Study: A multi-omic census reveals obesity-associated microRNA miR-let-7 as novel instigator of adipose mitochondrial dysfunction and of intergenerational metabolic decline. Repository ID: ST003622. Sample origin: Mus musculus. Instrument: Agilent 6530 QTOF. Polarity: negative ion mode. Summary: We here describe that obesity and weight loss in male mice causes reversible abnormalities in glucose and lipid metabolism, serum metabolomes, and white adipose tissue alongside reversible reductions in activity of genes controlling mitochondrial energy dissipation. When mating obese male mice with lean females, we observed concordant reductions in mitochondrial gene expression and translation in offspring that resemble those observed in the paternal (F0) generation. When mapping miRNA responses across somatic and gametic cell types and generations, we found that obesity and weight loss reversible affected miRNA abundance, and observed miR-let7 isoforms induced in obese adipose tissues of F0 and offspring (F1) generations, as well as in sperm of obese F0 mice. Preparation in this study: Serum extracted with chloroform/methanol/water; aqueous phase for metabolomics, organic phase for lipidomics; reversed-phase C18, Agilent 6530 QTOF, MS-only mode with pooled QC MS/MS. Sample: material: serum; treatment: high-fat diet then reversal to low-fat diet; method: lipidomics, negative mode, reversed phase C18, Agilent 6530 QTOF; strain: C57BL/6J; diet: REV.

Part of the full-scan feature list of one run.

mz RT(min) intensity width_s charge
876.342 1.27 1.4e3 10 -
616.285 1.27 1.3e3 4 -
295.227 1.28 3.2e3 12 -
235.168 1.28 2.0e3 5 -
195.084 1.28 1.8e3 28 -
401.138 1.28 1.5e3 8 -
387.199 1.28 1.4e3 4 -
717.421 1.29 1.7e3 11 -
341.115 1.29 1.6e3 6 -
171.132 1.29 1.5e3 12 -
219.002 1.29 1.5e3 7 -
101.005 1.29 1.5e3 6 -
413.268 1.29 1.4e3 7 -
1125.708 1.30 1.3e3 10 1
247.171 1.30 1.3e3 5 -
345.244 1.30 1.2e3 5 -
817.201 1.30 1.2e3 8 -
526.296 1.32 3.2e3 7 1
598.370 1.32 2.6e3 6 1
664.373 1.32 2.5e3 9 -
558.333 1.32 2.1e3 6 1
227.201 1.32 1.7e3 29 -
375.180 1.32 1.4e3 20 -
314.981 1.32 1.2e3 16 -
267.090 1.32 1.1e3 6 -
301.002 1.33 3.3e3 32 -
634.335 1.33 2.3e3 9 1
363.174 1.33 2.0e3 3 -
565.180 1.33 1.3e3 5 -
739.355 1.33 3.0e3 7 1
640.381 1.33 2.6e3 7 -
417.248 1.33 1.2e3 5 -
678.344 1.33 1.2e3 8 -
1623.053 1.33 1.1e3 3 1
1183.712 1.34 3.1e3 6 1
569.338 1.34 1.9e3 5 -
1265.713 1.34 1.9e3 5 1
566.346 1.34 1.9e3 11 -
674.397 1.34 1.4e3 13 -
514.321 1.34 1.4e3 12 -
225.008 1.35 2.3e3 8 -
305.213 1.35 2.3e3 15 -
239.061 1.35 2.2e3 7 -
507.327 1.35 2.0e3 11 -
302.999 1.35 1.7e3 34 -
211.169 1.35 1.5e3 6 -
1259.700 1.35 1.1e3 6 1
629.364 1.36 3.0e3 32 -
224.022 1.36 2.2e3 6 -
820.356 1.37 2.5e3 10 1
610.365 1.37 1.8e3 5 -
760.336 1.37 1.5e3 8 -
356.279 1.37 1.2e3 7 -
335.035 1.37 1.2e3 9 -
367.231 1.38 2.9e3 8 1
319.189 1.38 2.7e3 2 -
826.373 1.38 2.6e3 9 1
381.257 1.38 1.9e3 11 -
631.379 1.38 1.6e3 13 1
382.013 1.38 1.1e3 91 -
224.025 1.38 2.3e3 39 -
902.357 1.38 1.8e3 9 1
673.395 1.39 2.2e3 10 -
417.240 1.39 1.2e3 8 -
203.029 1.39 1.1e3 21 -
469.296 1.40 3.5e3 12 -
499.297 1.40 2.9e3 5 -
253.031 1.40 1.9e3 10 -
171.095 1.40 1.9e3 6 -
101.002 1.40 1.5e3 6 -
908.373 1.40 1.2e3 11 -
569.355 1.41 2.3e3 2 1
221.019 1.42 1.9e3 9 -
388.028 1.42 1.1e3 21 -
560.300 1.43 2.2e3 7 1
543.332 1.43 1.5e3 6 -
470.297 1.43 1.4e3 14 -
155.003 1.43 2.1e3 14 -
475.212 1.43 1.6e3 11 1
712.359 1.43 1.1e3 6 -
337.231 1.44 1.6e3 15 -
468.301 1.45 1.1e3 11 -
359.000 1.46 1.1e3 8 -
454.262 1.48 2.7e3 4 -
425.271 1.48 2.1e3 8 1
415.307 1.48 1.8e3 25 -
538.346 1.48 1.3e3 4 -
536.263 1.48 2.3e3 7 -
422.140 1.48 1.4e3 11 -
374.993 1.51 2.4e3 43 -
389.289 1.52 2.7e3 49 -
171.099 1.52 1.2e3 4 -
430.156 1.52 1.1e3 8 -
221.019 1.53 1.7e3 4 -
227.199 1.53 1.8e3 11 -
389.192 1.54 2.4e3 12 1
155.006 1.55 1.6e3 5 -
471.195 1.55 1.3e3 8 -
232.975 1.56 2.2e3 15 -
337.218 1.56 1.2e3 5 -
551.031 1.57 1.3e3 24 -
113.072 1.58 3.0e3 3 -
436.283 1.58 2.1e3 7 -
283.035 1.58 1.4e3 2 -
436.280 1.58 2.0e3 5 -
221.016 1.58 1.7e3 4 -
197.963 1.59 1.9e3 21 -
233.028 1.60 2.5e3 28 -
331.189 1.62 2.5e3 5 -
621.000 1.62 1.4e3 24 -
731.433 1.62 1.2e3 8 -
566.379 1.62 2.3e3 7 1
195.087 1.62 1.4e3 6 -
311.170 1.62 1.1e3 5 -
382.293 1.64 1.4e3 5 -
379.246 1.65 1.7e3 7 -
361.159 1.65 1.1e3 7 -
585.345 1.66 2.7e3 15 1
132.867 1.66 1.5e3 23 -
594.372 1.66 1.5e3 10 1
340.123 1.67 1.3e3 9 -
500.176 1.67 1.2e3 8 -
311.168 1.67 1.1e3 11 -
113.072 1.68 2.8e3 5 -
213.185 1.68 1.6e3 13 -
421.157 1.69 3.1e3 22 -
217.121 1.69 2.4e3 18 -
456.995 1.69 1.7e3 39 -
482.154 1.69 1.1e3 26 -
627.017 1.70 1.7e3 21 -
337.222 1.70 1.5e3 8 -
422.143 1.70 1.4e3 10 -
358.998 1.71 1.3e3 13 -
703.000 1.71 1.1e3 12 -
309.176 1.72 2.5e3 38 -
376.101 1.72 1.6e3 23 -
306.028 1.72 1.4e3 4 -
373.010 1.72 1.4e3 42 -
423.148 1.73 1.9e3 7 -
174.002 1.74 2.4e3 24 -
423.272 1.74 1.6e3 7 1
249.182 1.74 1.4e3 3 -
232.977 1.75 1.9e3 4 -
134.865 1.75 1.7e3 24 -
397.227 1.75 1.5e3 23 -
159.977 1.76 2.1e3 21 -
407.314 1.77 1.7e3 6 -
422.139 1.77 1.5e3 4 -
709.020 1.77 1.1e3 14 -
454.117 1.77 1.1e3 22 -
687.409 1.77 1.2e3 8 -
541.317 1.78 2.0e3 15 -
430.157 1.78 1.4e3 30 -
341.111 1.80 2.6e3 37 -
335.034 1.80 1.6e3 45 -
219.004 1.80 1.5e3 13 -
202.032 1.80 1.4e3 8 -
643.390 1.81 1.3e3 4 -
277.182 1.81 1.3e3 6 -
195.084 1.82 1.6e3 16 -
764.435 1.82 1.1e3 8 1
292.027 1.82 2.3e3 12 -
232.975 1.82 2.3e3 38 -
121.034 1.82 1.4e3 5 -
910.389 1.82 1.4e3 12 -
369.241 1.82 1.4e3 6 -
640.338 1.82 1.4e3 11 -
497.293 1.82 1.4e3 17 -
463.286 1.83 1.8e3 9 -
300.008 1.83 1.6e3 65 -
419.256 1.83 1.5e3 10 -
762.358 1.83 1.1e3 4 -
822.370 1.84 3.0e3 10 1
475.211 1.84 2.6e3 20 1
612.386 1.84 2.3e3 8 1
269.088 1.84 1.6e3 9 -
1263.728 1.84 1.4e3 6 1
383.175 1.84 1.4e3 11 -
183.007 1.84 1.2e3 7 -
101.020 1.84 1.2e3 6 -
225.003 1.85 2.8e3 58 -
179.056 1.85 2.7e3 38 -
275.201 1.85 2.6e3 7 -
568.359 1.85 1.9e3 9 1
303.000 1.85 1.5e3 11 -
352.212 1.85 1.3e3 27 -
358.295 1.86 3.1e3 6 1
1269.744 1.86 2.7e3 7 1
221.020 1.86 2.6e3 17 -
904.372 1.86 2.1e3 13 1
829.389 1.86 1.5e3 13 -
1629.100 1.86 1.4e3 5 1
240.978 1.86 1.4e3 3 -
1351.750 1.86 1.4e3 7 1
172.031 1.87 1.4e3 10 -
561.338 1.87 1.1e3 11 -
643.391 1.87 2.1e3 9 -
253.032 1.87 1.6e3 19 -
762.352 1.87 1.3e3 13 -
297.082 1.87 1.1e3 17 -
